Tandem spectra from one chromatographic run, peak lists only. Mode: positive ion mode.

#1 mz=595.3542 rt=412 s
595.353,999;
593.681,59;
593.348,98;
592.411,20;
495.255,16;
451.234,21;
177.111,21;
144.075,32;
133.085,39;
89.059,18

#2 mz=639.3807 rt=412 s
639.380,999;
595.356,44;
356.218,59;
355.219,61;
343.222,329;
339.205,42;
338.210,237;
337.206,180;
320.201,163;
319.196,154

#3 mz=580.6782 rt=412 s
580.676,999;
579.003,78;
578.868,89;
578.670,93;
578.369,158;
451.233,25;
133.084,33;
121.064,18;
102.067,17;
89.057,16

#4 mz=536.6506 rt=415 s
536.650,999;
534.979,144;
534.844,302;
534.644,170;
534.341,410;
233.071,29;
177.110,33;
133.085,28;
121.064,35;
89.059,64

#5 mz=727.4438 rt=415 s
727.442,999;
724.933,10;
724.433,10;
291.232,10;
247.206,12;
177.112,13;
155.099,8;
133.085,30;
121.064,8;
89.058,10

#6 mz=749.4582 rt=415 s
749.455,999;
747.441,7;
746.953,11;
746.442,11;
291.234,6;
247.206,10;
146.092,6;
133.085,19;
89.058,13;
87.042,6

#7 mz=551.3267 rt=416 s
551.326,999;
549.657,109;
549.319,105;
548.390,41;
548.322,31;
518.822,29;
343.231,29;
331.173,32;
133.084,42;
89.059,40

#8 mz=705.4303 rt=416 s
705.429,999;
702.921,7;
702.423,9;
365.137,7;
291.232,6;
247.205,7;
177.111,8;
133.085,15;
121.064,7;
89.059,8

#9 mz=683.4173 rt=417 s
683.415,999;
680.908,11;
680.405,10;
640.363,6;
247.207,8;
177.112,7;
133.085,19;
124.079,6;
121.063,5;
89.058,10

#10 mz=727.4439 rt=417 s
727.442,999;
724.936,6;
724.426,10;
683.416,9;
661.898,9;
661.400,11;
291.234,7;
177.111,8;
133.085,23;
124.078,7

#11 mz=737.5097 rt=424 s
737.509,999;
735.449,8;
734.955,11;
734.446,16

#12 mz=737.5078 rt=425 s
737.510,999;
735.937,6;
735.457,29;
734.953,41;
734.452,56;
703.393,7;
675.473,6;
385.182,10;
353.203,5;
341.205,7

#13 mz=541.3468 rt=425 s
541.349,999;
539.356,14;
538.845,9;
538.343,18;
433.198,14;
341.207,10;
177.111,14;
133.084,64;
89.058,48;
85.098,9

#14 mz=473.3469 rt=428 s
473.347,999;
472.299,17

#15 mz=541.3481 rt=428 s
541.348,999;
539.347,8;
538.836,14;
538.338,20;
415.185,5;
177.111,9;
133.083,17;
89.057,21;
85.100,7

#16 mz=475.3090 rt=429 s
475.308,719;
473.347,999;
472.802,20;
472.300,26

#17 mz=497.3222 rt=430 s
497.322,999;
495.317,12;
494.813,28;
494.315,24;
433.195,6;
415.180,7;
397.176,7;
379.161,7;
133.085,15;
89.059,10

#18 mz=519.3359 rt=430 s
519.335,999;
517.374,526;
516.834,17;
516.332,19

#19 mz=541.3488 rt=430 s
541.348,999;
539.343,8;
538.841,11;
538.339,23;
133.083,5;
89.057,7

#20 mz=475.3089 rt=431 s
475.308,999;
473.347,462;
472.802,30;
472.301,49;
233.068,10;
133.085,25;
89.058,17

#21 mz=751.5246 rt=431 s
751.524,999

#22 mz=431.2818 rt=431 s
431.282,914;
429.320,999;
428.773,84;
428.275,72;
189.041,24;
133.084,38;
102.067,21;
89.059,25

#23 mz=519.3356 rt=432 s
519.335,999;
517.374,108;
516.827,21;
516.327,29;
461.280,8;
385.177,5;
133.085,11;
89.060,7

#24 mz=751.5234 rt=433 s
751.524,999

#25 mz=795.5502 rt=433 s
795.551,999

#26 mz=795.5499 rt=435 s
795.550,999

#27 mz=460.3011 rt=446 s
460.299,999;
458.318,317;
457.795,102;
457.312,816;
415.274,133;
389.258,54;
371.249,94;
283.193,46;
257.180,51

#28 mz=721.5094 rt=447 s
721.509,999;
719.459,8;
663.469,5

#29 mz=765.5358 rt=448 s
765.536,999;
763.509,10;
325.198,5

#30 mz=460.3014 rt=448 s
460.301,834;
458.351,388;
458.315,360;
457.347,737;
457.313,999;
441.327,60;
415.276,89;
399.299,52;
174.072,55;
89.057,48

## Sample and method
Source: Homo sapiens
Instrument: maXis
Study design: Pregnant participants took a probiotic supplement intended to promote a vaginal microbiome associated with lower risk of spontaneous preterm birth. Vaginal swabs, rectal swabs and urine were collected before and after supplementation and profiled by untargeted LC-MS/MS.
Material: vaginal swab
Treatment: before probiotic supplement
Clinical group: pregnant
Method: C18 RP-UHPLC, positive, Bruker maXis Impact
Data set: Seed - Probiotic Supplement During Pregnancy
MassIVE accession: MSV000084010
